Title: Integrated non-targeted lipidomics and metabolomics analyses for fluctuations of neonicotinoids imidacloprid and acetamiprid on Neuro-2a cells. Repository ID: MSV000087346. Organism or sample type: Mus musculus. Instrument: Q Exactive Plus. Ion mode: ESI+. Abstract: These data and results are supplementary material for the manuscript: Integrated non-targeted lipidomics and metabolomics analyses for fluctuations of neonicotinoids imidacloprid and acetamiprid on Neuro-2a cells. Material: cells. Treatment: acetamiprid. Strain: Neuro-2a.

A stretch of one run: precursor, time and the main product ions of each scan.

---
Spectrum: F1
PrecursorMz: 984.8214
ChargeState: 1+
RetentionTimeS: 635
mz: [81.071,95.086,165.127,184.073,185.077,235.169,291.232,292.235,329.247,347.258]
I: [3,4,9,46,6,7,100,18,4,13]

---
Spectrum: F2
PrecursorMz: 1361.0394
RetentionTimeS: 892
mz: [167.055,225.043,239.095,240.096,285.009,299.061,300.062,301.059,355.070,359.028]
I: [75,76,100,28,37,87,31,25,41,54]

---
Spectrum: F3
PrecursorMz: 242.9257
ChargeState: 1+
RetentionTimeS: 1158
mz: [68.051,72.082,90.977,106.951,107.967,155.118,155.975,177.957,200.974,215.082]
I: [8,5,35,59,100,5,4,19,5,6]

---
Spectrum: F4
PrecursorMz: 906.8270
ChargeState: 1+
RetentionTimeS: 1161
mz: [90.977,106.951,158.964,226.952,227.955,242.925,288.922,294.939,362.926]
I: [11,3,16,100,2,2,3,4,10]

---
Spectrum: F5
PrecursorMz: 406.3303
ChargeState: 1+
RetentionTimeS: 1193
mz: [68.878,80.948,82.946,90.977,164.920,176.962,220.935,360.324,361.327,406.329]
I: [8,17,5,83,23,7,7,100,22,20]

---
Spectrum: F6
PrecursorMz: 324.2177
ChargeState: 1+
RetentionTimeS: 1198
mz: [80.949,82.946,90.977,98.108,107.967,149.023,164.921,180.895,204.923,206.972]
I: [100,8,20,8,10,12,12,12,9,8]

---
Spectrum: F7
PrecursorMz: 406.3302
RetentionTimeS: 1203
mz: [80.949,82.946,89.060,90.977,107.967,164.921,176.962,360.324,361.326,406.332]
I: [13,6,7,100,5,15,11,40,9,7]

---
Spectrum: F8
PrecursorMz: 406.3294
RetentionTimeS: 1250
mz: [80.948,89.060,90.977,98.106,164.921,176.964,220.935,250.939,268.960,360.324]
I: [18,12,100,5,13,7,5,9,5,36]
